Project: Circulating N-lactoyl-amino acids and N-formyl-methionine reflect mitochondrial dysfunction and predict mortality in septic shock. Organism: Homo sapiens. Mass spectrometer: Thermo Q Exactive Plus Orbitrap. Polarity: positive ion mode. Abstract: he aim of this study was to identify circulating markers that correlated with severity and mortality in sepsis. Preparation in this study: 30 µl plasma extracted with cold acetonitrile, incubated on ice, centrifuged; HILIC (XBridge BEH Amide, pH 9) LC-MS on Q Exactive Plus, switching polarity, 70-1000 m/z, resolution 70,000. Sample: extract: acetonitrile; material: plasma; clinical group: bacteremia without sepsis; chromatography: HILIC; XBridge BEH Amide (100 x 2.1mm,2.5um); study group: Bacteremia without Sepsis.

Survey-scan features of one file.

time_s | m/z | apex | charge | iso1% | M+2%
234 | 430.316 | 1.7e5 | 1 | 29 | -
234 | 145.032 | 1.6e5 | - | - | -
234 | 291.068 | 1.4e5 | - | - | -
234 | 176.092 | 1.3e5 | - | - | -
234 | 492.144 | 9.7e4 | - | - | -
234 | 274.165 | 8.0e4 | - | - | -
234 | 630.385 | 6.9e4 | - | - | -
234 | 138.907 | 6.8e4 | - | - | -
234 | 320.097 | 6.7e4 | - | - | -
236 | 263.103 | 2.9e5 | - | - | -
236 | 171.063 | 2.8e5 | - | - | -
236 | 190.077 | 9.7e4 | - | - | -
236 | 134.027 | 9.2e4 | - | - | -
236 | 211.069 | 8.5e4 | - | - | -
236 | 237.087 | 7.7e4 | - | - | -
236 | 196.865 | 7.2e4 | - | - | -
236 | 219.084 | 6.3e4 | - | - | -
236 | 194.054 | 6.1e4 | - | - | -
237 | 285.085 | 1.4e5 | - | - | -
237 | 313.100 | 1.2e5 | - | - | -
237 | 300.181 | 1.1e5 | - | - | -
237 | 326.196 | 8.4e4 | - | - | -
237 | 432.121 | 7.5e4 | - | - | -
237 | 198.862 | 7.2e4 | - | - | -
237 | 224.074 | 6.2e4 | - | - | -
237 | 568.348 | 5.4e4 | - | - | -
238 | 183.069 | 2.7e5 | - | - | -
238 | 156.066 | 2.2e5 | - | - | -
238 | 416.593 | 1.7e5 | 2 | 44 | -
238 | 275.106 | 1.3e5 | - | - | -
238 | 328.103 | 1.2e5 | - | - | -
238 | 297.088 | 1.0e5 | - | - | -
238 | 325.097 | 9.6e4 | - | - | -
238 | 241.105 | 9.6e4 | - | - | -
238 | 238.071 | 8.7e4 | - | - | -
240 | 160.133 | 4.0e5 | 1 | 9 | -
240 | 302.196 | 2.4e5 | 1 | 20 | -
240 | 205.051 | 1.9e5 | - | - | -
240 | 158.027 | 1.2e5 | - | - | -
240 | 214.155 | 8.6e4 | - | - | -
240 | 195.088 | 8.3e4 | - | - | -
240 | 311.147 | 5.1e4 | - | - | -
241 | 522.154 | 1.1e6 | 1 | 26 | -
241 | 454.244 | 8.1e5 | 1 | 24 | -
241 | 157.047 | 2.7e5 | - | - | -
241 | 104.992 | 2.6e5 | - | - | -
241 | 199.001 | 1.8e5 | - | - | -
241 | 73.076 | 1.6e5 | - | - | -
241 | 251.128 | 1.2e5 | - | - | -
241 | 225.124 | 5.8e4 | - | - | -
242 | 244.154 | 8.0e5 | 1 | 12 | -
242 | 265.035 | 1.9e5 | - | - | -
242 | 176.038 | 1.6e5 | - | - | -
242 | 242.088 | 1.0e5 | - | - | -
242 | 428.300 | 9.4e4 | - | - | -
243 | 264.070 | 3.8e5 | - | - | -
243 | 157.076 | 3.5e5 | - | - | -
243 | 462.197 | 2.6e5 | - | - | -
243 | 176.128 | 2.1e5 | - | - | -
243 | 200.997 | 8.0e4 | - | - | -
243 | 457.161 | 6.6e4 | - | - | -
244 | 351.031 | 1.2e6 | - | - | -
244 | 132.081 | 8.1e5 | - | - | -
244 | 130.065 | 4.1e5 | - | - | -
244 | 206.095 | 3.9e5 | - | - | -
244 | 431.169 | 3.0e5 | 1 | 34 | -
244 | 170.060 | 2.7e5 | - | - | -
244 | 143.073 | 2.2e5 | - | - | -
244 | 183.062 | 1.8e5 | - | - | -
244 | 467.152 | 1.7e5 | - | - | -
244 | 115.039 | 1.6e5 | - | - | -
244 | 353.170 | 1.6e5 | - | - | -
244 | 128.107 | 9.8e4 | - | - | -
244 | 92.037 | 7.4e4 | - | - | -
246 | 281.031 | 1.2e6 | - | - | -
246 | 257.099 | 9.9e5 | - | - | -
246 | 394.995 | 7.4e5 | - | - | -
246 | 516.110 | 4.7e5 | - | - | -
246 | 126.012 | 4.5e5 | - | - | -
246 | 475.133 | 4.4e5 | - | - | -
246 | 279.081 | 3.6e5 | - | - | -
246 | 164.926 | 3.5e5 | - | - | -
246 | 167.259 | 3.4e5 | - | - | -
246 | 335.131 | 3.0e5 | - | - | -
246 | 117.057 | 2.3e5 | - | - | -
246 | 260.047 | 2.2e5 | - | - | -
246 | 609.327 | 2.2e5 | - | - | -
246 | 416.977 | 2.0e5 | - | - | -
246 | 760.583 | 1.8e5 | - | - | -
246 | 195.063 | 1.8e5 | - | - | -
246 | 97.028 | 1.7e5 | - | - | -
246 | 120.801 | 1.6e5 | - | - | -
246 | 144.982 | 1.5e5 | - | - | -
246 | 436.122 | 1.3e5 | - | - | -
246 | 501.198 | 1.1e5 | - | - | -
246 | 282.027 | 1.1e5 | - | - | -
247 | 677.383 | 1.1e6 | 1 | 44 | -
247 | 207.113 | 8.4e5 | - | - | -
247 | 389.045 | 7.8e5 | - | - | -
247 | 77.038 | 7.3e5 | - | - | -
247 | 93.070 | 5.9e5 | - | - | -
247 | 512.304 | 5.0e5 | 1 | 19 | -
247 | 148.076 | 4.1e5 | - | - | -
247 | 102.046 | 3.9e5 | - | - | -
247 | 104.062 | 2.3e5 | - | - | -
247 | 570.356 | 2.0e5 | - | - | -
247 | 534.286 | 1.7e5 | - | - | -
247 | 383.037 | 1.5e5 | - | - | -
247 | 305.186 | 1.1e5 | - | - | -
248 | 94.065 | 9.2e5 | - | - | -
248 | 85.028 | 8.9e5 | - | - | -
248 | 136.076 | 8.7e5 | - | - | -
248 | 192.105 | 6.7e5 | - | - | -
248 | 275.124 | 6.3e5 | - | - | -
248 | 198.062 | 6.3e5 | - | - | -
248 | 253.056 | 6.2e5 | - | - | -
248 | 622.364 | 5.8e5 | - | - | -
248 | 175.079 | 5.8e5 | - | - | -
248 | 119.073 | 3.6e5 | - | - | -
248 | 595.348 | 3.5e5 | - | - | -
248 | 79.054 | 3.4e5 | - | - | -
248 | 105.070 | 3.0e5 | - | - | -
248 | 264.126 | 2.7e5 | - | - | -
248 | 510.160 | 2.7e5 | - | - | -
248 | 234.167 | 2.7e5 | - | - | -
248 | 173.081 | 2.5e5 | - | - | -
248 | 758.568 | 2.4e5 | 1 | 54 | -
248 | 74.024 | 2.4e5 | - | - | -
248 | 74.071 | 2.4e5 | - | - | -
248 | 174.055 | 1.9e5 | - | - | -
248 | 175.119 | 1.9e5 | - | - | -
248 | 786.599 | 1.9e5 | - | - | -
248 | 152.057 | 1.8e5 | - | - | -
248 | 155.045 | 1.7e5 | - | - | -
248 | 321.181 | 1.6e5 | - | - | -
248 | 163.086 | 1.6e5 | - | - | -
248 | 158.117 | 1.3e5 | - | - | -
248 | 673.352 | 1.3e5 | - | - | -
248 | 408.179 | 1.1e5 | - | - | -
248 | 607.311 | 1.1e5 | - | - | -
248 | 78.046 | 9.6e4 | - | - | -
248 | 126.066 | 9.5e4 | - | - | -
248 | 481.218 | 9.5e4 | - | - | -
248 | 98.060 | 8.8e4 | - | - | -
248 | 110.071 | 8.2e4 | - | - | -
248 | 782.568 | 7.8e4 | - | - | -
248 | 347.076 | 7.7e4 | - | - | -
249 | 247.048 | 7.7e5 | - | - | -
249 | 319.069 | 6.2e5 | - | - | -
249 | 261.094 | 5.0e5 | - | - | -
249 | 646.415 | 4.7e5 | 1 | 52 | -
249 | 296.149 | 4.4e5 | - | - | -
249 | 397.111 | 3.9e5 | - | - | -
249 | 446.192 | 3.5e5 | - | - | -
249 | 794.467 | 3.3e5 | - | - | -
249 | 233.152 | 3.2e5 | - | - | -
249 | 651.371 | 3.0e5 | - | - | -
249 | 297.106 | 3.0e5 | - | - | -
249 | 303.170 | 2.8e5 | - | - | -
249 | 371.123 | 2.3e5 | - | - | -
249 | 767.348 | 2.1e5 | - | - | -
249 | 406.207 | 2.0e5 | - | - | -
249 | 130.050 | 1.9e5 | - | - | -
249 | 203.053 | 1.8e5 | - | - | -
249 | 214.144 | 1.6e5 | - | - | -
249 | 584.171 | 1.6e5 | - | - | -
249 | 236.171 | 1.5e5 | - | - | -
249 | 71.049 | 1.3e5 | - | - | -
249 | 141.066 | 9.4e4 | - | - | -
249 | 477.213 | 9.3e4 | - | - | -
250 | 495.241 | 5.0e5 | - | - | -
250 | 166.100 | 3.8e5 | - | - | -
250 | 154.061 | 3.8e5 | - | - | -
250 | 342.121 | 3.0e5 | - | - | -
250 | 313.143 | 2.9e5 | - | - | -
250 | 337.142 | 2.4e5 | - | - | -
250 | 120.074 | 2.3e5 | - | - | -
250 | 238.093 | 2.0e5 | - | - | -
250 | 120.090 | 1.9e5 | - | - | -
250 | 254.136 | 1.8e5 | - | - | -
250 | 276.049 | 1.8e5 | - | - | -
250 | 228.026 | 1.6e5 | - | - | -
250 | 156.077 | 1.5e5 | - | - | -
250 | 451.136 | 1.3e5 | - | - | -
250 | 89.071 | 6.1e4 | - | - | -
251 | 260.075 | 5.3e5 | - | - | -
251 | 263.110 | 4.6e5 | - | - | -
251 | 256.118 | 2.0e5 | - | - | -
251 | 203.139 | 1.7e5 | - | - | -
251 | 204.042 | 1.3e5 | - | - | -
251 | 135.003 | 1.3e5 | - | - | -
251 | 112.051 | 1.1e5 | - | - | -
251 | 256.097 | 9.0e4 | - | - | -
251 | 101.035 | 5.4e4 | - | - | -
253 | 451.215 | 1.0e6 | 1 | 18 | -
253 | 268.090 | 5.0e5 | - | - | -
253 | 467.189 | 3.2e5 | - | - | -
253 | 326.146 | 3.0e5 | - | - | -
253 | 223.021 | 2.0e5 | - | - | -
253 | 248.077 | 1.9e5 | - | - | -
253 | 287.160 | 1.4e5 | - | - | -
253 | 355.263 | 1.0e5 | - | - | -
253 | 138.013 | 9.6e4 | - | - | -
253 | 616.345 | 8.8e4 | - | - | -
253 | 657.312 | 8.1e4 | - | - | -
253 | 153.066 | 7.9e4 | - | - | -
254 | 423.162 | 9.1e5 | - | - | -
254 | 385.207 | 8.3e5 | - | - | -
254 | 304.161 | 8.0e5 | - | - | -
254 | 693.362 | 7.8e5 | 1 | 29 | 12
254 | 495.147 | 4.1e5 | 1 | 28 | -
254 | 443.259 | 3.0e5 | - | - | -
254 | 698.318 | 2.5e5 | 1 | 43 | -
254 | 220.064 | 2.3e5 | - | - | -
254 | 720.299 | 2.3e5 | 1 | 46 | -
254 | 765.334 | 1.9e5 | - | - | -
254 | 390.121 | 1.8e5 | - | - | -
254 | 340.102 | 1.7e5 | - | - | -
254 | 268.009 | 1.5e5 | - | - | -
254 | 362.084 | 1.2e5 | - | - | -
254 | 304.212 | 1.0e5 | - | - | -
254 | 487.286 | 9.7e4 | - | - | -
254 | 75.031 | 9.5e4 | - | - | -
254 | 197.053 | 9.1e4 | - | - | -
254 | 643.398 | 9.0e4 | - | - | -
254 | 117.114 | 9.0e4 | - | - | -
254 | 216.084 | 8.9e4 | - | - | -
254 | 141.102 | 8.2e4 | - | - | -
254 | 266.106 | 7.0e4 | - | - | -
255 | 379.136 | 8.9e5 | 1 | 15 | -
255 | 176.066 | 7.6e5 | 1 | 10 | -
255 | 173.129 | 4.5e5 | - | - | -
255 | 188.092 | 4.0e5 | - | - | -
255 | 399.233 | 3.7e5 | - | - | -
255 | 87.093 | 2.4e5 | - | - | -
255 | 807.430 | 1.9e5 | - | - | -
255 | 183.074 | 1.8e5 | - | - | -
255 | 80.948 | 1.7e5 | - | - | -
255 | 482.293 | 1.2e5 | - | - | -
255 | 170.081 | 1.1e5 | - | - | -
255 | 89.060 | 1.1e5 | - | - | -
255 | 572.270 | 9.8e4 | - | - | -
255 | 208.118 | 9.8e4 | - | - | -
255 | 686.337 | 8.9e4 | - | - | -
255 | 230.139 | 7.7e4 | - | - | -
255 | 214.090 | 7.4e4 | - | - | -
255 | 247.129 | 7.1e4 | - | - | -
255 | 153.090 | 6.9e4 | - | - | -
255 | 76.039 | 5.6e4 | - | - | -
255 | 123.084 | 5.4e4 | - | - | -
256 | 273.048 | 1.0e6 | - | - | -
256 | 335.110 | 4.1e5 | - | - | -
256 | 428.249 | 3.6e5 | - | - | -
256 | 366.187 | 3.1e5 | - | - | -
256 | 190.107 | 1.9e5 | - | - | -
256 | 150.077 | 1.4e5 | - | - | -
256 | 103.050 | 1.2e5 | - | - | -
256 | 131.277 | 1.1e5 | - | - | -
256 | 137.071 | 1.0e5 | - | - | -
256 | 235.092 | 9.8e4 | - | - | -
256 | 89.035 | 6.3e4 | - | - | -
257 | 132.108 | 1.1e6 | - | - | -
257 | 283.033 | 6.7e5 | - | - | -
257 | 176.029 | 6.3e5 | - | - | -
257 | 152.071 | 4.4e5 | - | - | -
257 | 132.109 | 4.1e5 | - | - | -
257 | 187.058 | 3.8e5 | - | - | -
257 | 146.118 | 3.5e5 | - | - | -
257 | 355.207 | 3.5e5 | - | - | -
257 | 132.066 | 3.3e5 | - | - | -
257 | 132.111 | 2.6e5 | - | - | -
257 | 90.055 | 2.3e5 | - | - | -
257 | 568.347 | 2.1e5 | 1 | 34 | -
257 | 194.103 | 1.8e5 | - | - | -
257 | 342.212 | 1.5e5 | - | - | -
257 | 618.360 | 1.4e5 | - | - | -
257 | 243.084 | 1.4e5 | - | - | -
257 | 596.379 | 1.3e5 | - | - | -
257 | 217.068 | 9.4e4 | - | - | -
257 | 286.114 | 9.1e4 | - | - | -
257 | 70.065 | 6.2e4 | - | - | -
257 | 93.065 | 5.7e4 | - | - | -
258 | 192.102 | 1.2e5 | - | - | -
258 | 301.118 | 7.4e4 | - | - | -
258 | 620.070 | 6.0e4 | - | - | -
260 | 245.077 | 7.7e5 | - | - | -
260 | 311.181 | 6.5e5 | - | - | -
260 | 582.126 | 6.2e5 | - | - | -
260 | 598.088 | 6.0e5 | 1 | 27 | -
260 | 298.186 | 3.6e5 | - | - | -
260 | 291.084 | 3.6e5 | - | - | -
260 | 235.118 | 3.5e5 | - | - | -
260 | 289.040 | 3.5e5 | - | - | -
260 | 384.222 | 3.4e5 | - | - | -
260 | 505.185 | 3.3e5 | - | - | -
260 | 203.116 | 2.8e5 | - | - | -
260 | 207.123 | 2.7e5 | - | - | -
260 | 147.047 | 2.4e5 | - | - | -
260 | 103.039 | 2.2e5 | - | - | -
260 | 604.108 | 2.1e5 | - | - | -
260 | 209.056 | 2.1e5 | - | - | -
260 | 561.073 | 1.6e5 | - | - | -
260 | 210.112 | 1.6e5 | - | - | -
260 | 318.118 | 1.4e5 | - | - | -
260 | 126.012 | 1.3e5 | - | - | -
260 | 402.112 | 1.1e5 | - | - | -
260 | 125.004 | 1.1e5 | - | - | -
260 | 266.175 | 1.1e5 | - | - | -
260 | 533.110 | 1.0e5 | - | - | -
260 | 286.061 | 9.3e4 | - | - | -
260 | 390.009 | 9.1e4 | - | - | -
260 | 174.112 | 9.0e4 | - | - | -
260 | 454.243 | 8.8e4 | - | - | -
260 | 424.094 | 8.8e4 | - | - | -
260 | 184.133 | 7.9e4 | - | - | -
260 | 179.045 | 7.5e4 | - | - | -
261 | 242.068 | 1.2e6 | 2 | 21 | -
261 | 586.358 | 8.2e5 | 1 | 33 | 9
261 | 396.043 | 7.5e5 | 1 | 13 | 10
261 | 519.088 | 6.2e5 | 1 | 23 | 16
261 | 396.072 | 5.0e5 | - | - | -
261 | 391.117 | 4.4e5 | - | - | -
261 | 302.196 | 3.6e5 | - | - | -
261 | 263.139 | 3.1e5 | - | - | -
261 | 374.035 | 2.9e5 | - | - | -
261 | 198.058 | 2.8e5 | - | - | -
261 | 371.074 | 2.6e5 | 1 | 16 | -
261 | 111.117 | 2.4e5 | - | - | -
261 | 357.278 | 2.4e5 | 1 | 33 | -
261 | 224.100 | 2.3e5 | - | - | -
261 | 164.074 | 1.5e5 | - | - | -
261 | 432.143 | 1.4e5 | - | - | -
261 | 473.064 | 1.3e5 | - | - | -
261 | 314.087 | 1.2e5 | - | - | -
261 | 324.058 | 1.2e5 | - | - | -
261 | 412.046 | 1.1e5 | - | - | -
261 | 133.086 | 1.0e5 | - | - | -
261 | 96.081 | 9.4e4 | - | - | -
261 | 200.997 | 8.4e4 | - | - | -
261 | 71.060 | 8.2e4 | - | - | -
261 | 156.022 | 7.8e4 | - | - | -
261 | 210.021 | 7.6e4 | - | - | -
261 | 97.076 | 7.4e4 | - | - | -
261 | 326.127 | 7.2e4 | - | - | -
261 | 184.528 | 7.1e4 | - | - | -
261 | 454.094 | 7.1e4 | - | - | -
261 | 162.021 | 6.4e4 | - | - | -
261 | 352.053 | 5.9e4 | - | - | -
261 | 167.027 | 5.8e4 | - | - | -
261 | 539.186 | 5.6e4 | - | - | -
261 | 387.048 | 5.4e4 | - | - | -
261 | 288.087 | 5.4e4 | - | - | -
262 | 244.064 | 1.0e6 | - | - | -
262 | 114.055 | 5.4e5 | - | - | -
262 | 309.100 | 4.3e5 | - | - | -
262 | 349.093 | 3.8e5 | 1 | 15 | -
262 | 327.111 | 2.6e5 | - | - | -
262 | 215.064 | 2.3e5 | - | - | -
262 | 546.254 | 2.2e5 | 1 | 32 | -
262 | 188.128 | 1.8e5 | - | - | -
262 | 151.075 | 1.5e5 | - | - | -
262 | 551.209 | 1.2e5 | - | - | -
262 | 158.129 | 1.2e5 | - | - | -
262 | 606.348 | 1.1e5 | - | - | -
262 | 174.124 | 9.2e4 | - | - | -
262 | 441.150 | 7.8e4 | - | - | -
262 | 193.082 | 5.5e4 | - | - | -
262 | 168.077 | 5.0e4 | - | - | -
263 | 304.161 | 9.7e5 | 1 | 11 | -
263 | 226.128 | 9.3e5 | - | - | -
263 | 632.400 | 5.4e5 | 1 | 38 | -
263 | 163.096 | 5.3e5 | - | - | -
263 | 637.355 | 4.5e5 | 1 | 30 | -
263 | 284.064 | 4.1e5 | - | - | -
263 | 615.374 | 3.9e5 | 1 | 36 | -
263 | 254.160 | 3.3e5 | - | - | -
263 | 403.320 | 3.2e5 | 1 | 32 | -
263 | 385.310 | 2.9e5 | - | - | -
263 | 191.091 | 2.8e5 | - | - | -
263 | 362.144 | 2.6e5 | - | - | -
263 | 367.100 | 2.5e5 | - | - | -
263 | 247.106 | 2.0e5 | - | - | -
263 | 597.363 | 1.9e5 | - | - | -
263 | 659.337 | 1.6e5 | - | - | -
263 | 223.169 | 1.2e5 | - | - | -
263 | 87.044 | 9.7e4 | - | - | -
263 | 350.078 | 9.7e4 | - | - | -
263 | 159.113 | 8.6e4 | - | - | -
263 | 579.352 | 8.1e4 | - | - | -
263 | 561.342 | 7.7e4 | - | - | -
264 | 160.097 | 7.5e5 | - | - | -
264 | 305.087 | 4.5e5 | - | - | -
264 | 340.196 | 4.4e5 | - | - | -
264 | 327.068 | 4.1e5 | - | - | -
264 | 746.468 | 3.0e5 | 1 | 38 | -
264 | 182.082 | 2.4e5 | - | - | -
264 | 243.134 | 1.8e5 | - | - | -
264 | 380.095 | 1.7e5 | - | - | -
264 | 480.187 | 1.7e5 | - | - | -
264 | 458.205 | 1.5e5 | - | - | -
